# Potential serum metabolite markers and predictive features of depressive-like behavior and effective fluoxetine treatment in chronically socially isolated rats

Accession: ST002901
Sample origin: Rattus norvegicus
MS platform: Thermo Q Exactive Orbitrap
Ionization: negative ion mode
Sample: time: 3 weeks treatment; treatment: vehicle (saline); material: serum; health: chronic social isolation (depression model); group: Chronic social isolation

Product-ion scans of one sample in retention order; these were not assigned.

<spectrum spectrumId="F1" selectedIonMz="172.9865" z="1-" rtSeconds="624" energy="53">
<mz>89.0252 91.9751 163.8092 79.8752</mz>
<RelativeIntensity>100 26 16 15</RelativeIntensity>
</spectrum>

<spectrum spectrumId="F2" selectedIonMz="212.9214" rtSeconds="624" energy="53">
<mz>91.9767 181.1949 67.0815 52.9339</mz>
<RelativeIntensity>100 81 69 68</RelativeIntensity>
</spectrum>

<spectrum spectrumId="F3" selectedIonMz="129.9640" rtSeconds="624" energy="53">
<mz>74.0250 57.5615 67.8239</mz>
<RelativeIntensity>100 23 21</RelativeIntensity>
</spectrum>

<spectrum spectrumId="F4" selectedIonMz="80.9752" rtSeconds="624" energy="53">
<mz>51.8197 51.4083</mz>
<RelativeIntensity>100 92</RelativeIntensity>
</spectrum>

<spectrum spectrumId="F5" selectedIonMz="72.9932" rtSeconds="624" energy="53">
<mz>72.9933 68.9721 66.9560</mz>
<RelativeIntensity>100 50 46</RelativeIntensity>
</spectrum>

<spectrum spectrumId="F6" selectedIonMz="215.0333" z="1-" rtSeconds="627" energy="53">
<mz>120.3518 75.7896 72.2400</mz>
<RelativeIntensity>100 72 65</RelativeIntensity>
</spectrum>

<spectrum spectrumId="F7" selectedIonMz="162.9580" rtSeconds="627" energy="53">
<mz>89.0249 67.1340 133.5323 97.7666 107.0199</mz>
<RelativeIntensity>100 57 56 48 46</RelativeIntensity>
</spectrum>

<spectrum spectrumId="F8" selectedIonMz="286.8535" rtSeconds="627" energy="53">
<mz>91.9735 86.0194 71.1029 180.0515 193.2098 162.1537 148.1132 51.0673</mz>
<RelativeIntensity>100 61 54 53 51 50 48 34</RelativeIntensity>
</spectrum>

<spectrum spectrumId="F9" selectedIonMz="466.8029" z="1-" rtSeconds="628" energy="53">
<mz>91.9734 285.1287 410.4061 91.9786 137.0969 279.0980 117.9374 117.9837 109.8666 83.1141</mz>
<RelativeIntensity>100 55 54 50 48 47 46 45 43 40</RelativeIntensity>
</spectrum>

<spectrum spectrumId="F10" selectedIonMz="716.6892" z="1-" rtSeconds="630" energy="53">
<mz>128.9608 464.8068 380.8459 91.9770 548.7682 296.8822 128.1152 200.8749 347.2457 365.8832 98.0373 473.4394 394.9141</mz>
<RelativeIntensity>100 42 38 32 28 25 21 19 18 18 18 17 16</RelativeIntensity>
</spectrum>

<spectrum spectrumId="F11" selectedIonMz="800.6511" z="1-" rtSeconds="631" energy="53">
<mz>128.9610 91.9756 464.8027 548.7715 241.0408 278.8277 317.6541 350.1893 319.3296 113.9640 221.7409 141.1529</mz>
<RelativeIntensity>100 67 39 28 26 22 21 20 20 19 18 18</RelativeIntensity>
</spectrum>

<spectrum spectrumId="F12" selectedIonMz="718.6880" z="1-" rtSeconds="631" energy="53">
<mz>128.9609 380.8461 464.8034 382.8441 294.3390 244.0031 545.4157</mz>
<RelativeIntensity>100 52 35 33 31 30 28</RelativeIntensity>
</spectrum>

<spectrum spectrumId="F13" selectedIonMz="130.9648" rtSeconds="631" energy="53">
<mz>85.0665 87.9589 76.0681</mz>
<RelativeIntensity>100 73 58</RelativeIntensity>
</spectrum>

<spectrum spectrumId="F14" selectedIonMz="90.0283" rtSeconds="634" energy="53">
<mz>90.0285 72.0172 84.6366</mz>
<RelativeIntensity>100 4 3</RelativeIntensity>
</spectrum>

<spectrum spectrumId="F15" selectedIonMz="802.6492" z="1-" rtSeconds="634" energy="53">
<mz>128.9608 382.8405 189.8941 265.1223 184.0319</mz>
<RelativeIntensity>100 18 15 14 13</RelativeIntensity>
</spectrum>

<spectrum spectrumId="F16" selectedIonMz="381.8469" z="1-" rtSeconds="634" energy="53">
<mz>128.9608 123.6182 99.6946 65.9359 54.0812</mz>
<RelativeIntensity>100 67 59 53 49</RelativeIntensity>
</spectrum>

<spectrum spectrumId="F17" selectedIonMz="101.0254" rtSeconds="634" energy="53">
<mz>73.0299 59.0137 101.0254 55.0187 71.0140 53.9626 82.9520</mz>
<RelativeIntensity>100 95 81 55 42 40 39</RelativeIntensity>
</spectrum>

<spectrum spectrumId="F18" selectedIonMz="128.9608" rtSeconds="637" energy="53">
<mz>104.6596 67.5124 99.1914</mz>
<RelativeIntensity>100 86 77</RelativeIntensity>
</spectrum>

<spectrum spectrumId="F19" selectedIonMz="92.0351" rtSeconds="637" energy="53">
<mz>92.0353 88.2834 89.6773</mz>
<RelativeIntensity>100 5 5</RelativeIntensity>
</spectrum>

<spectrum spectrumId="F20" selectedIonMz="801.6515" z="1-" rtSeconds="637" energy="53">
<mz>91.9740 128.9608 633.7281 584.8413 704.8087 209.1055 166.0201 146.0143 72.1055</mz>
<RelativeIntensity>100 89 36 34 32 27 24 24 24</RelativeIntensity>
</spectrum>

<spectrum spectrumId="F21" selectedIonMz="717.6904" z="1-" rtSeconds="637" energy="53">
<mz>91.9763 128.9612 262.8205 507.1530 111.0115 272.0391</mz>
<RelativeIntensity>100 52 35 32 30 30</RelativeIntensity>
</spectrum>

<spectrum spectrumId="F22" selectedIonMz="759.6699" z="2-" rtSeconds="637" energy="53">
<mz>128.9613 1280.3369 535.4131 172.6805 192.9451 116.9026 266.0011 175.1334 186.1691 116.6509 175.7861 123.6650 128.8227 106.0655</mz>
<RelativeIntensity>100 87 78 77 73 70 69 69 68 66 66 65 64 63</RelativeIntensity>
</spectrum>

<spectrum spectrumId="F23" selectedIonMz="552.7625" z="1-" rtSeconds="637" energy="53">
<mz>382.8389 139.1888 61.4766 51.8839 52.7815</mz>
<RelativeIntensity>100 80 69 65 60</RelativeIntensity>
</spectrum>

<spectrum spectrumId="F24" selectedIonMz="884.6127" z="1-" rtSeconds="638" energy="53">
<mz>128.9610 548.7664 91.9738 632.7296 464.8037 716.6900 380.8402 441.1805 363.3451 88.0151 79.8973</mz>
<RelativeIntensity>100 34 23 18 14 9 7 6 6 5 5</RelativeIntensity>
</spectrum>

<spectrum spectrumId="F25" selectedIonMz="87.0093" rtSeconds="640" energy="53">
<mz>87.0094 84.6206 76.6874 72.9937 55.6036 53.5837</mz>
<RelativeIntensity>100 11 11 10 10 9</RelativeIntensity>
</spectrum>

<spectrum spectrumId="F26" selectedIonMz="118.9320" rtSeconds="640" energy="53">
<mz>59.0138 56.9474 59.8148 66.8657</mz>
<RelativeIntensity>100 39 36 35</RelativeIntensity>
</spectrum>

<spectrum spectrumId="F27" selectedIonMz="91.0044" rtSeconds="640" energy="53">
<mz>85.3202 58.1518 84.3706 63.8344 55.3802</mz>
<RelativeIntensity>100 92 90 84 84</RelativeIntensity>
</spectrum>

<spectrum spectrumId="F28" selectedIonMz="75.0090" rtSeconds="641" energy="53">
<mz>75.0090 72.9933 64.2797 65.3105 64.0410</mz>
<RelativeIntensity>100 8 5 4 4</RelativeIntensity>
</spectrum>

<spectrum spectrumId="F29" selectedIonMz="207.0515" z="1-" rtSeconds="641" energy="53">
<mz>91.9759 161.0460 92.4000 71.3446 159.3692 108.3038 62.9577</mz>
<RelativeIntensity>100 70 50 46 45 42 38</RelativeIntensity>
</spectrum>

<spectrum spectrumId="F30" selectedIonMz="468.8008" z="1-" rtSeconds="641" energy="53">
<mz>91.9756 181.1786 257.9174 455.2091 127.0781 218.1493 126.9644 53.0708</mz>
<RelativeIntensity>100 38 36 34 29 28 27 25</RelativeIntensity>
</spectrum>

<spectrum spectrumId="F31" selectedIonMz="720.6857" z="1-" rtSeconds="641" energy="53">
<mz>91.9738 569.0591 112.9762 286.0349 70.9199 118.8339</mz>
<RelativeIntensity>100 32 26 24 23 23</RelativeIntensity>
</spectrum>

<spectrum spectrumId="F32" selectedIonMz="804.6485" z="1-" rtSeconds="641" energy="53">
<mz>91.9728 128.9606 440.3582 304.9769 337.8379 633.8654 173.8130 539.2085 543.1875</mz>
<RelativeIntensity>100 75 46 41 41 41 41 40 38</RelativeIntensity>
</spectrum>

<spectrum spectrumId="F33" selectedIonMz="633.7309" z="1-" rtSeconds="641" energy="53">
<mz>91.9736 443.8283 100.3549 62.1246 77.7018 76.1814 89.7433 50.5157</mz>
<RelativeIntensity>100 41 35 33 31 30 30 29</RelativeIntensity>
</spectrum>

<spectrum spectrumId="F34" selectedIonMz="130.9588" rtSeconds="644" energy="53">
<mz>85.0666 77.5197 119.9163 63.1220 67.2521</mz>
<RelativeIntensity>100 44 43 41 38</RelativeIntensity>
</spectrum>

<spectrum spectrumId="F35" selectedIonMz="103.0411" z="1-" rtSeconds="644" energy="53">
<mz>59.0137 103.0412 57.0343 73.0296 77.1081</mz>
<RelativeIntensity>100 54 44 35 16</RelativeIntensity>
</spectrum>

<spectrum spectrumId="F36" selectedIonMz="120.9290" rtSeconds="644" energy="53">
<mz>77.0780 118.9628 68.0821</mz>
<RelativeIntensity>100 92 84</RelativeIntensity>
</spectrum>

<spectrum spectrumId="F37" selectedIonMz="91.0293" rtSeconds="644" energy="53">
<mz>91.0295 60.8959 67.2152 69.7847 53.6052</mz>
<RelativeIntensity>100 22 22 19 18</RelativeIntensity>
</spectrum>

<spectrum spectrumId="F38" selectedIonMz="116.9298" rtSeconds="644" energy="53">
<mz>73.0298 99.9272 113.1768 87.5873 62.6920 62.4755</mz>
<RelativeIntensity>100 70 37 36 34 32</RelativeIntensity>
</spectrum>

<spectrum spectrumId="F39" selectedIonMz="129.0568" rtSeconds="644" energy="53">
<mz>65.0265 79.1150 109.0196 91.9752</mz>
<RelativeIntensity>100 90 85 83</RelativeIntensity>
</spectrum>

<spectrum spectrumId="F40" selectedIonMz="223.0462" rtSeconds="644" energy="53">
<mz>91.9747 182.4595 100.5682 80.0580 201.7584 85.2143 70.4974 59.6846 101.2841</mz>
<RelativeIntensity>100 78 74 74 69 69 66 65 63</RelativeIntensity>
</spectrum>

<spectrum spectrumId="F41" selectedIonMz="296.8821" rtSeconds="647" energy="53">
<mz>91.9735 197.3250 189.9533 148.8702 214.5371 99.5973 53.2173 63.3614 65.4787 51.4229</mz>
<RelativeIntensity>100 80 72 72 71 66 62 61 61 55</RelativeIntensity>
</spectrum>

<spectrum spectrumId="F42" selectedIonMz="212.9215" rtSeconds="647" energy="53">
<mz>122.8206 174.3685 88.1859 98.1706 78.9777 114.0401</mz>
<RelativeIntensity>100 98 83 79 77 76</RelativeIntensity>
</spectrum>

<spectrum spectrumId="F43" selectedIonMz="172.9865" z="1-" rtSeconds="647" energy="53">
<mz>89.0251 154.9492 86.9544 60.0810</mz>
<RelativeIntensity>100 31 26 24</RelativeIntensity>
</spectrum>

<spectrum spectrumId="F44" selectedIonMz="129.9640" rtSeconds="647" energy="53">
<mz>60.1918 111.6138 91.9732</mz>
<RelativeIntensity>100 95 92</RelativeIntensity>
</spectrum>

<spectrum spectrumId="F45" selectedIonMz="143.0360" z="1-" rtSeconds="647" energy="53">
<mz>82.3092 58.6776 63.2493</mz>
<RelativeIntensity>100 91 89</RelativeIntensity>
</spectrum>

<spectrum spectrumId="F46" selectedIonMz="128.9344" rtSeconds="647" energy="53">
<mz>91.9724 80.3170 92.7061 72.5195 58.9170 87.5564</mz>
<RelativeIntensity>100 96 95 87 85 81</RelativeIntensity>
</spectrum>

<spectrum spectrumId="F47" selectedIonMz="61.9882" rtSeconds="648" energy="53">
<mz>61.9883</mz>
<RelativeIntensity>100</RelativeIntensity>
</spectrum>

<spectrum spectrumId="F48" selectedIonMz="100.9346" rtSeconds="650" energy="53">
<mz>73.0297 59.0136 83.0417 66.0635</mz>
<RelativeIntensity>100 83 55 45</RelativeIntensity>
</spectrum>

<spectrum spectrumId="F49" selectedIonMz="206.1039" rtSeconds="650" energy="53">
<mz>146.0836 91.9728 79.6575 54.7012 63.3682 62.1784 108.9721 67.5744 55.8371 59.2991</mz>
<RelativeIntensity>100 95 81 79 77 76 76 72 70 69</RelativeIntensity>
</spectrum>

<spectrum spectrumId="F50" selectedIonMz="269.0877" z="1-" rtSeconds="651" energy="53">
<mz>89.0254 221.8727 59.0180 50.0593</mz>
<RelativeIntensity>100 29 27 24</RelativeIntensity>
</spectrum>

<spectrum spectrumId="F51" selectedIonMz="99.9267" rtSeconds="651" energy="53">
<mz>70.0517 87.0978 84.9879 79.2209 56.5402</mz>
<RelativeIntensity>100 99 91 88 71</RelativeIntensity>
</spectrum>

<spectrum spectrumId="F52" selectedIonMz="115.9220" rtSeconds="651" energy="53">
<mz>107.5424 74.9849 65.3783 72.9944 59.5798 55.2569</mz>
<RelativeIntensity>100 93 85 82 80 72</RelativeIntensity>
</spectrum>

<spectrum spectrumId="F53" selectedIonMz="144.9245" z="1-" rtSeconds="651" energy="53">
<mz>114.2033 97.4628 69.3619 93.8075 109.2799 65.9115 59.5070 51.1975</mz>
<RelativeIntensity>100 97 95 87 87 82 77 75</RelativeIntensity>
</spectrum>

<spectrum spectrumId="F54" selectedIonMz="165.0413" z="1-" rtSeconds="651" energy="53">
<mz>75.0091 165.0412 101.0917 59.0135 116.0093</mz>
<RelativeIntensity>100 48 25 22 19</RelativeIntensity>
</spectrum>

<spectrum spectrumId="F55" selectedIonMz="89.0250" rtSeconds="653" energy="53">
<mz>89.0251 71.0140 87.0097</mz>
<RelativeIntensity>100 3 2</RelativeIntensity>
</spectrum>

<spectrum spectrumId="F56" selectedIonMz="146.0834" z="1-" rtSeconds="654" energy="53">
<mz>59.0137 146.0834 91.9765 128.8912 88.0211 101.9360 96.0129</mz>
<RelativeIntensity>100 17 7 5 5 4 4</RelativeIntensity>
</spectrum>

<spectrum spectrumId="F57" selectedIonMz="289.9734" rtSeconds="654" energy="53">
<mz>91.9726 254.1425 75.9126 127.8521 58.0469 59.0556</mz>
<RelativeIntensity>100 99 95 84 80 75</RelativeIntensity>
</spectrum>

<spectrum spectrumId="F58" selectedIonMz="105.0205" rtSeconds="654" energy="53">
<mz>105.0205 72.9933 75.0089 59.0137 92.0079</mz>
<RelativeIntensity>100 44 40 31 24</RelativeIntensity>
</spectrum>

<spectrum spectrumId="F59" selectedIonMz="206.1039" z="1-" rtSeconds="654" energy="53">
<mz>195.1551 75.6812 69.0436</mz>
<RelativeIntensity>100 83 72</RelativeIntensity>
</spectrum>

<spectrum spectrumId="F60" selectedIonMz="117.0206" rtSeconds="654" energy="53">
<mz>73.0297 59.0136 71.0503 79.0526</mz>
<RelativeIntensity>100 72 65 38</RelativeIntensity>
</spectrum>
